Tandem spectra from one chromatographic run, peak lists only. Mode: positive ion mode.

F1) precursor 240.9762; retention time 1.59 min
162.974=999; 164.974=84; 180.952=86; 180.984=717; 197.986=76
200.097=84; 215.036=76; 225.146=89; 239.095=135; 239.204=76

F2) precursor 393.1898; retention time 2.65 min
111.043=728; 143.086=642; 209.113=999; 225.116=742; 239.066=899
240.067=599; 307.168=771; 317.135=614; 328.065=699; 334.021=656

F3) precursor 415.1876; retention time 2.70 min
109.103=84; 137.098=72; 177.057=76; 219.098=999; 220.102=146
221.038=74; 223.129=109; 237.108=98; 265.105=71; 320.168=84

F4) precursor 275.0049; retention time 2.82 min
181.078=92; 195.091=389; 196.099=202; 197.118=245; 229.090=117
235.085=95; 245.980=108; 259.995=999; 260.998=132; 261.993=512

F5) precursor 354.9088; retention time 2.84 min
131.085=256; 175.072=206; 185.113=298; 272.999=167; 305.999=197
337.905=256; 339.908=174; 352.928=999; 353.155=228; 353.195=335

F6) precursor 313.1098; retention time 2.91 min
137.092=444; 204.018=397; 209.076=765; 213.069=976; 237.109=666
275.135=438; 310.984=496; 311.106=754; 311.149=409; 311.183=999

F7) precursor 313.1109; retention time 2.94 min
123.044=253; 194.113=269; 209.078=502; 213.071=999; 216.134=257
233.119=352; 237.106=730; 237.146=298; 311.151=373; 311.179=394

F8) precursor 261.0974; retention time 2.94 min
153.091=355; 183.096=371; 183.135=999; 200.123=306; 219.097=479
221.076=282; 228.972=290; 245.157=282; 259.092=475; 259.123=294

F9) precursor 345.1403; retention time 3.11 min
155.073=239; 173.079=214; 173.132=132; 227.145=134; 244.136=144
262.132=119; 265.108=149; 267.157=999; 268.157=206; 343.150=391

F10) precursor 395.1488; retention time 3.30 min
157.115=594; 227.091=613; 359.223=792; 363.226=754; 374.211=679
376.217=754; 392.185=999; 392.222=679; 393.145=773; 393.184=745

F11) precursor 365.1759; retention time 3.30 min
165.052=999; 175.072=408; 205.081=591; 207.101=446; 219.099=408
233.122=486; 245.115=821; 261.107=430; 308.190=374; 317.136=391

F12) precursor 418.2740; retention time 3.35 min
109.099=933; 134.097=889; 186.123=911; 190.070=999; 279.093=944
335.156=999; 382.271=988; 383.273=812; 401.161=988; 415.205=977

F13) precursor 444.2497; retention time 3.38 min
98.979=308; 215.058=302; 233.151=372; 234.145=999; 270.102=297
347.227=302; 361.203=297; 383.222=346; 413.187=394; 441.209=302

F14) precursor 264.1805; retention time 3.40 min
57.026=643; 100.076=999; 125.074=735; 171.019=654; 192.092=631
201.075=631; 214.090=654; 218.104=689; 232.063=643; 262.045=654

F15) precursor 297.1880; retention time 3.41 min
114.019=797; 174.112=959; 175.085=810; 191.136=783; 195.115=999
207.096=756; 221.156=945; 235.211=756; 245.150=945; 276.060=797

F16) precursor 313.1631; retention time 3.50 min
131.084=482; 143.086=470; 157.100=418; 249.152=500; 251.179=470
265.100=395; 294.217=505; 297.181=447; 311.138=999; 311.217=459

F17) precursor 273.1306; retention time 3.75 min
105.035=632; 121.102=999; 141.091=643; 145.102=654; 149.100=620
171.116=850; 185.096=712; 215.101=769; 217.024=632; 233.099=701

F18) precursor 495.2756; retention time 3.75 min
223.099=152; 235.100=925; 236.100=185; 251.163=213; 253.111=468
265.178=220; 267.126=675; 271.117=280; 285.137=999; 303.146=724

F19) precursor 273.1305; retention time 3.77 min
109.103=999; 145.102=457; 157.105=500; 167.105=788; 182.156=500
205.151=736; 223.170=728; 233.119=516; 253.207=457; 255.092=457

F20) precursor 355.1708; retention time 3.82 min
266.143=427; 273.142=723; 294.162=544; 295.166=999; 296.169=448
298.153=723; 303.145=427; 312.172=558; 337.177=978; 353.215=434

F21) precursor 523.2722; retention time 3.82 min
251.162=999; 252.163=156; 253.164=55; 267.126=49; 273.144=115
274.145=78; 293.162=37; 295.188=195; 296.192=41; 316.147=52

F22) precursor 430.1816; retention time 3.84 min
129.067=370; 162.058=382; 203.039=335; 255.130=311; 263.139=311
267.124=482; 277.017=323; 415.205=429; 428.184=999; 428.272=388

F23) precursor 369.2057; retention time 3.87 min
136.980=509; 153.017=586; 279.231=500; 293.228=500; 295.186=999
299.105=509; 309.206=903; 343.938=490; 367.155=721; 367.249=615

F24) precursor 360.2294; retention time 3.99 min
109.101=935; 165.104=616; 169.016=775; 175.109=616; 205.080=871
220.122=637; 223.098=669; 251.165=892; 357.198=690; 358.202=999

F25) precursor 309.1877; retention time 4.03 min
121.101=347; 135.116=324; 139.110=338; 167.105=495; 205.157=430
207.128=402; 223.169=643; 285.133=388; 294.955=310; 307.184=999

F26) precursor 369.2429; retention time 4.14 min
90.924=107; 156.069=99; 233.079=101; 264.075=109; 270.084=101
289.177=999; 290.182=403; 295.185=177; 340.177=112; 367.205=114

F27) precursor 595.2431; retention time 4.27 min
135.040=615; 135.079=679; 203.144=654; 208.155=628; 250.089=666
289.180=884; 310.784=628; 447.137=666; 563.346=999; 593.422=615

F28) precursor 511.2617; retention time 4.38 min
149.096=520; 155.084=500; 182.111=710; 208.043=530; 225.078=549
271.114=589; 380.125=560; 406.174=600; 485.210=520; 509.202=999

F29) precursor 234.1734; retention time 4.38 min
99.077=442; 105.032=999; 139.037=442; 175.085=449; 181.829=449
193.111=387; 201.141=426; 211.097=960; 217.169=418; 229.116=914

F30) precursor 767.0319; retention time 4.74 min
254.169=106; 296.172=88; 353.082=92; 381.061=103; 501.117=121
625.123=333; 685.150=765; 686.146=304; 687.156=107; 765.076=999

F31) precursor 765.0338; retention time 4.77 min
211.153=134; 249.165=136; 253.155=125; 357.200=134; 381.074=170
437.183=123; 625.132=397; 626.130=225; 685.143=999; 686.155=281

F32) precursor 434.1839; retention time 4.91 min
111.045=623; 230.124=999; 241.182=658; 281.143=658; 285.151=670
321.153=670; 325.161=905; 343.183=988; 418.311=705; 431.241=647

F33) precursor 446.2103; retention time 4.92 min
312.306=727; 325.174=801; 352.202=740; 385.169=752; 385.242=999
397.119=703; 412.225=937; 417.231=715; 443.240=937; 443.271=900

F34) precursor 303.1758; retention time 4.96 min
122.101=234; 131.088=240; 159.085=172; 205.117=178; 207.134=184
230.097=194; 255.131=172; 257.230=178; 301.176=234; 301.215=999

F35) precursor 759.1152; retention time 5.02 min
153.091=57; 277.164=64; 321.903=61; 391.074=999; 392.078=170
392.125=59; 429.306=58; 434.203=110; 436.223=92; 528.796=63

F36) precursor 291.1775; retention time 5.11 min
107.084=437; 160.122=474; 177.129=585; 208.141=466; 219.137=422
219.170=696; 233.120=407; 261.026=400; 275.202=999; 289.130=503

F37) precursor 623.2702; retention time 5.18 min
161.097=582; 194.114=659; 257.176=659; 294.212=823; 315.189=615
328.697=637; 342.211=999; 357.208=868; 448.193=604; 473.194=626

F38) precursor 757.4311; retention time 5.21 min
143.089=929; 195.113=929; 273.113=858; 343.255=894; 351.228=999
366.211=876; 382.216=858; 516.584=982; 668.557=858; 681.171=911

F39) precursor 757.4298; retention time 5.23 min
175.088=719; 194.111=732; 225.111=706; 279.105=706; 335.106=693
383.235=999; 385.656=732; 419.242=999; 474.163=679; 753.509=826

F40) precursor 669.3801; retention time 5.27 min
206.115=485; 223.147=514; 224.156=563; 303.078=563; 305.076=598
324.079=436; 336.256=429; 341.203=999; 371.158=528; 505.026=563

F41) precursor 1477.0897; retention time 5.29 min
241.164=104; 609.131=244; 669.153=999; 670.157=401; 749.080=771
750.080=345; 751.078=962; 752.078=324; 753.074=104; 1475.149=98

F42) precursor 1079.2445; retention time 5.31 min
351.214=999; 352.216=263; 354.239=192; 355.243=72; 609.131=157
669.152=183; 670.150=64; 749.080=208; 751.076=238; 752.079=117

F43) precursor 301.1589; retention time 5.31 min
117.055=682; 131.087=950; 135.087=670; 147.112=670; 159.116=634
171.110=768; 189.158=890; 204.110=658; 238.166=999; 245.173=756

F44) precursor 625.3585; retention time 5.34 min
277.176=169; 279.192=149; 301.175=604; 313.169=152; 351.212=236
352.219=177; 367.208=999; 368.214=259; 623.305=247; 623.383=195

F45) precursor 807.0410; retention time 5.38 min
239.145=463; 277.157=370; 295.165=383; 296.176=354; 313.181=305
355.190=313; 539.223=334; 551.371=303; 727.157=999; 728.166=292

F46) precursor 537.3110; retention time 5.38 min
95.087=50; 127.037=53; 171.063=136; 279.192=999; 279.241=74
280.194=276; 312.191=56; 342.672=52; 427.218=66; 535.253=63

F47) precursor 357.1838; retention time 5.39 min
191.067=127; 213.125=118; 231.099=309; 279.194=999; 280.199=135
297.121=67; 315.193=90; 354.242=151; 355.169=60; 355.240=258

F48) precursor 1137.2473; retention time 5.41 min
351.215=999; 352.219=229; 354.240=350; 355.243=63; 667.139=121
727.159=241; 728.162=100; 807.085=216; 808.090=76; 809.083=200

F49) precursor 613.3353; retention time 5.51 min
207.175=86; 225.180=115; 269.146=332; 269.210=67; 307.185=177
317.208=258; 318.211=105; 329.169=999; 330.171=129; 593.361=100

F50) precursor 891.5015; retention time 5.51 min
263.133=383; 281.142=296; 299.153=161; 323.152=248; 329.171=328
341.160=209; 607.349=999; 608.346=319; 809.081=184; 810.092=136

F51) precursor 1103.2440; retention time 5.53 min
317.208=999; 318.212=195; 667.138=329; 668.136=125; 727.155=297
728.156=137; 807.085=713; 808.086=173; 809.082=721; 810.085=279

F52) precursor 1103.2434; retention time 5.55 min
317.209=999; 318.212=418; 667.139=558; 668.142=294; 727.157=445
728.160=257; 807.085=888; 808.088=329; 809.082=804; 810.087=297

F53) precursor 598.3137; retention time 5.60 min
161.059=339; 301.173=414; 307.185=580; 317.211=391; 358.208=425
361.232=425; 432.250=540; 446.215=534; 595.253=999; 596.252=919

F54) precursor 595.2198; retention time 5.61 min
229.286=783; 307.193=855; 351.209=951; 352.220=999; 360.124=771
360.219=807; 432.271=794; 506.669=698; 509.176=831; 592.392=842

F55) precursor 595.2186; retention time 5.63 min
168.103=548; 236.166=548; 265.141=529; 301.185=597; 317.210=587
339.287=548; 351.217=715; 361.232=529; 432.243=999; 503.288=568

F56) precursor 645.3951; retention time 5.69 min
317.208=999; 318.213=187; 319.223=50; 339.186=58; 349.143=69
351.212=708; 352.216=202; 353.221=58; 361.235=72; 643.369=62

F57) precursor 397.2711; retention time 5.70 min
254.183=236; 283.187=142; 317.209=999; 318.217=285; 319.223=171
323.217=176; 351.181=179; 375.157=139; 379.279=104; 379.308=109

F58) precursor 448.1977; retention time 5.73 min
121.066=658; 159.002=719; 180.100=816; 247.153=719; 288.110=780
351.220=999; 427.131=670; 433.182=670; 445.187=926; 445.243=999

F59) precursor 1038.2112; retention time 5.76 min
310.181=999; 311.185=158; 312.181=79; 313.180=64; 317.205=91
421.195=99; 549.115=97; 669.153=65; 749.078=252; 751.078=118

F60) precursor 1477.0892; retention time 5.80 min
379.190=68; 421.196=85; 549.111=171; 609.136=119; 669.154=280
670.158=177; 749.080=999; 750.083=303; 751.081=889; 752.082=341

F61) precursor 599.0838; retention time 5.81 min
149.024=263; 279.236=205; 291.135=259; 307.190=406; 317.210=999
318.207=242; 339.167=201; 369.191=344; 578.143=208; 596.348=218

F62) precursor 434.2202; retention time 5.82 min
183.134=320; 197.134=302; 220.131=722; 241.208=408; 303.133=302
311.717=295; 323.211=295; 333.183=327; 333.881=377; 432.229=999

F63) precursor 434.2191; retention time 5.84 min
131.081=206; 143.086=206; 215.153=218; 220.127=468; 235.249=210
337.267=222; 348.171=202; 355.206=210; 414.331=226; 432.225=999

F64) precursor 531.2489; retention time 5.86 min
159.126=151; 265.223=118; 279.278=118; 285.114=739; 286.123=219
303.126=999; 304.125=298; 321.136=660; 322.141=199; 528.421=217

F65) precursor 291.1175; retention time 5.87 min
135.085=521; 137.097=597; 160.134=999; 172.052=532; 207.117=565
208.041=532; 241.189=608; 273.219=532; 277.215=673; 285.118=586

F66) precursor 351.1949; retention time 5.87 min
127.075=486; 189.093=495; 222.026=469; 270.162=469; 292.202=687
293.148=469; 321.139=704; 347.240=495; 349.194=999; 349.237=634

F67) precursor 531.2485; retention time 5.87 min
266.183=120; 285.115=451; 303.126=999; 304.129=129; 321.139=651
322.136=165; 323.143=120; 386.207=112; 415.771=111; 529.311=302

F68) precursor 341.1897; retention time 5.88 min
120.104=401; 188.081=379; 207.138=401; 265.175=911; 273.163=423
299.086=474; 319.095=590; 320.202=525; 325.214=598; 339.189=999

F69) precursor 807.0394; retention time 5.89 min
234.143=161; 291.135=56; 295.166=64; 313.178=52; 414.297=999
415.299=356; 416.299=70; 539.222=72; 727.161=115; 727.231=55

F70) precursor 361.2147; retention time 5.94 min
134.066=468; 177.005=449; 187.002=468; 187.152=468; 219.057=513
261.197=459; 265.179=999; 285.226=477; 303.209=459; 346.850=459

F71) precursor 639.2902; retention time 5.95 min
184.775=319; 189.114=282; 298.173=309; 299.188=528; 318.209=476
362.231=319; 364.133=999; 421.203=408; 447.174=664; 448.188=450

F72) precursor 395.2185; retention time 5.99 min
219.173=424; 220.178=192; 267.156=229; 303.125=177; 314.238=188
317.208=999; 318.210=181; 335.222=181; 380.285=197; 393.260=172

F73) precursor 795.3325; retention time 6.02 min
183.144=435; 421.194=549; 425.092=412; 425.262=427; 443.183=419
476.284=412; 484.997=633; 695.377=526; 751.076=999; 752.084=412

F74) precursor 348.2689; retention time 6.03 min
131.085=257; 135.080=329; 167.107=326; 181.119=223; 191.177=212
215.180=212; 233.191=225; 251.199=999; 269.147=215; 346.271=273

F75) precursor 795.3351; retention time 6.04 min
121.061=686; 129.896=435; 248.161=349; 335.136=349; 349.297=343
351.200=325; 512.229=343; 752.080=999; 791.475=374; 793.528=453

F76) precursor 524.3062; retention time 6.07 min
177.074=256; 189.164=251; 213.138=277; 288.100=302; 345.229=272
380.158=287; 382.232=369; 398.207=261; 506.323=999; 508.338=395

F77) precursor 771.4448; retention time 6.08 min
129.056=529; 281.187=549; 300.923=509; 305.115=559; 310.134=500
426.301=999; 464.262=705; 473.257=500; 478.228=509; 753.393=519

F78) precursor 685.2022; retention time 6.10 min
177.093=113; 315.657=107; 335.125=113; 411.973=109; 440.160=111
446.245=216; 580.106=107; 604.329=165; 683.238=228; 683.432=999

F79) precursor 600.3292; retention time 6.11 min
173.143=170; 291.165=241; 329.202=178; 347.164=181; 363.228=195
401.202=999; 402.203=309; 403.212=192; 487.301=201; 529.299=192

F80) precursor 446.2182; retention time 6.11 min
135.128=558; 174.100=607; 175.112=607; 195.102=529; 230.022=490
234.146=999; 265.178=509; 323.197=539; 333.215=529; 443.278=695

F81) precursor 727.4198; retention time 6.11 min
109.062=802; 149.104=862; 193.128=938; 259.893=862; 305.074=878
367.221=893; 379.243=772; 474.098=756; 545.380=786; 609.039=999

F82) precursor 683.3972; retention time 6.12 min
152.071=830; 221.131=881; 234.030=881; 289.189=830; 329.210=983
331.220=999; 334.972=932; 375.258=948; 461.197=847; 603.307=847

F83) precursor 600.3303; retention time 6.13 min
291.168=157; 331.220=112; 363.223=340; 401.204=999; 402.207=237
403.207=108; 473.263=353; 474.265=123; 486.288=98; 597.389=118

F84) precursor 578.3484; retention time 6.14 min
100.113=418; 111.081=324; 210.147=746; 211.153=225; 220.135=299
238.143=999; 239.144=253; 338.196=577; 423.280=595; 575.278=232

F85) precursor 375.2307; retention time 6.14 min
135.117=401; 219.176=393; 255.125=440; 261.107=425; 280.244=409
283.964=417; 332.126=401; 373.067=496; 373.116=590; 373.231=999

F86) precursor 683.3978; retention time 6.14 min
165.128=701; 213.053=716; 281.149=760; 355.697=760; 415.182=716
465.541=716; 600.348=999; 621.244=895; 630.379=790; 651.966=775

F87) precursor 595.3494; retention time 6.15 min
210.144=389; 238.136=346; 288.117=506; 301.137=420; 363.223=549
375.161=358; 401.204=999; 578.379=648; 579.390=327; 593.335=753

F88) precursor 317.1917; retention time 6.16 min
108.088=783; 119.084=814; 175.114=707; 189.169=722; 196.123=799
199.094=738; 235.132=707; 243.285=753; 264.141=999; 315.188=845

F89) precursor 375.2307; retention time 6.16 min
155.060=451; 157.106=379; 248.148=580; 262.217=427; 317.214=427
331.234=427; 357.243=435; 372.168=379; 373.111=773; 373.233=999

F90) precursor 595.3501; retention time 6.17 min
135.082=595; 184.045=595; 221.116=685; 317.167=584; 317.208=864
336.196=640; 401.206=999; 578.382=786; 593.235=617; 593.358=808

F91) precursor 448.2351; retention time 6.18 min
173.129=87; 188.114=97; 199.120=97; 234.146=621; 235.149=226
246.968=86; 323.219=640; 324.155=84; 384.136=95; 446.244=999

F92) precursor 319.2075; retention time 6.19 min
131.092=102; 133.065=96; 151.105=102; 179.105=100; 201.872=111
238.108=113; 278.141=98; 314.208=98; 317.209=999; 317.266=96

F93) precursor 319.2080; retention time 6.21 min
93.035=43; 106.912=40; 219.117=77; 221.112=66; 240.191=47
280.113=46; 289.225=42; 301.217=52; 302.260=47; 317.209=999

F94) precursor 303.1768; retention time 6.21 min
135.116=286; 140.909=240; 145.105=245; 157.103=232; 161.130=232
167.105=232; 189.089=203; 206.013=220; 211.111=195; 301.144=999

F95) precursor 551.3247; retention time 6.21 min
109.098=725; 169.069=698; 227.098=739; 259.854=698; 367.149=999
425.218=698; 426.095=725; 489.237=725; 549.187=725; 549.271=930

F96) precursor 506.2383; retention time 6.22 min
164.105=999; 166.088=724; 212.096=571; 227.068=571; 258.185=582
333.164=604; 426.288=790; 453.900=604; 467.328=669; 489.697=571

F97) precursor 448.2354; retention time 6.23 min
124.899=103; 159.115=105; 234.148=999; 235.154=200; 323.222=120
371.205=135; 411.706=97; 414.290=108; 444.764=110; 446.244=288

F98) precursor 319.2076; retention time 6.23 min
133.098=69; 137.099=70; 200.887=71; 224.171=107; 237.080=86
278.972=94; 289.215=80; 293.812=71; 299.213=76; 317.208=999

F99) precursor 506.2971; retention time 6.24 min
138.105=435; 164.107=709; 324.188=427; 350.220=411; 380.728=411
420.376=435; 434.248=459; 488.311=999; 489.311=837; 504.246=830

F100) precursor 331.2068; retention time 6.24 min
145.105=956; 150.063=713; 206.042=970; 271.219=842; 273.181=942
279.228=999; 309.209=785; 313.253=728; 328.985=799; 329.244=970

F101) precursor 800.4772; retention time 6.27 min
375.251=999; 376.253=267; 377.256=48; 448.257=171; 449.263=54
450.256=67; 451.255=37

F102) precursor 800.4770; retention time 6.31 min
375.251=999; 376.253=251; 377.257=22; 448.258=148; 449.262=49
450.258=47

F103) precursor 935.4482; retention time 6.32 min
286.089=91; 296.117=80; 405.245=61; 428.245=78; 448.257=238
506.324=999; 507.326=623; 508.326=118; 510.227=97; 515.346=106

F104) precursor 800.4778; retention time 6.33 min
375.252=999; 376.254=202; 377.255=33; 448.259=114; 449.262=36
450.258=39

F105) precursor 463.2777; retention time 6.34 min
139.092=559; 147.125=838; 156.074=612; 199.093=999; 234.148=999
278.172=569; 307.158=806; 337.166=902; 388.694=709; 419.230=591

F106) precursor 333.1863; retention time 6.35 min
131.083=43; 135.117=70; 188.100=45; 251.201=62; 273.182=67
274.183=62; 289.146=56; 289.205=44; 306.172=42; 331.224=999

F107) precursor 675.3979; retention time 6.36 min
196.133=999; 197.137=164; 364.285=49; 375.251=71; 376.254=39
419.089=32; 448.261=29; 480.307=102; 481.305=47; 491.976=26

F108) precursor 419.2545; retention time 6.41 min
105.000=658; 107.047=597; 166.088=609; 183.088=621; 212.035=597
247.027=670; 275.936=670; 312.665=743; 319.222=816; 320.232=999

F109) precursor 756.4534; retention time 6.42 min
234.147=155; 331.222=21; 375.250=45; 448.259=999; 449.261=384
450.257=425; 451.258=125

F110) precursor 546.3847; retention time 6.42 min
119.085=99; 214.157=287; 215.143=182; 215.165=91; 216.174=145
232.172=190; 233.174=70; 448.263=82; 477.183=70; 544.400=999

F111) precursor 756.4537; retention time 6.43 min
234.145=137; 235.147=43; 331.224=22; 448.258=999; 449.262=240
450.256=336; 451.258=130

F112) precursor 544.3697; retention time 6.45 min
119.085=177; 143.085=192; 214.159=999; 216.174=285; 232.169=324
233.166=219; 234.150=216; 236.132=206; 250.181=198; 358.189=169

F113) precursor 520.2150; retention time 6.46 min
175.149=876; 217.089=876; 340.090=876; 353.202=982; 374.214=911
451.272=982; 481.060=999; 517.366=858; 518.314=858; 518.373=929

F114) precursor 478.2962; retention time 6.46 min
167.077=763; 217.048=708; 234.142=736; 365.295=736; 371.210=999
399.204=750; 434.255=860; 448.285=736; 458.346=722; 461.262=763

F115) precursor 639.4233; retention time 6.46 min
146.166=48; 222.117=55; 286.305=48; 331.224=999; 331.285=51
332.227=204; 341.204=111; 375.255=61; 569.129=55; 639.414=54

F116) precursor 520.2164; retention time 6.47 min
345.654=555; 367.736=636; 449.262=858; 450.258=848; 451.257=555
460.227=747; 466.245=666; 496.995=656; 517.372=999; 518.365=626

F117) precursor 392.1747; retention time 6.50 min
148.927=554; 168.048=463; 205.083=508; 212.099=490; 233.089=481
235.208=999; 236.215=500; 259.168=527; 360.169=618; 375.293=708

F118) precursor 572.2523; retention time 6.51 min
152.044=851; 160.045=868; 263.120=983; 287.259=851; 331.212=901
341.236=917; 375.246=933; 506.326=999; 548.525=851; 570.347=950

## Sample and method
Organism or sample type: Cyanobacteria
Instrument: maXis
Preparation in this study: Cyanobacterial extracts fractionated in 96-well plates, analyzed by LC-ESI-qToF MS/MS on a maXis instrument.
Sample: method: LC-ESI-qToF MS/MS, maXis
Project: Cyanobacteria
Repository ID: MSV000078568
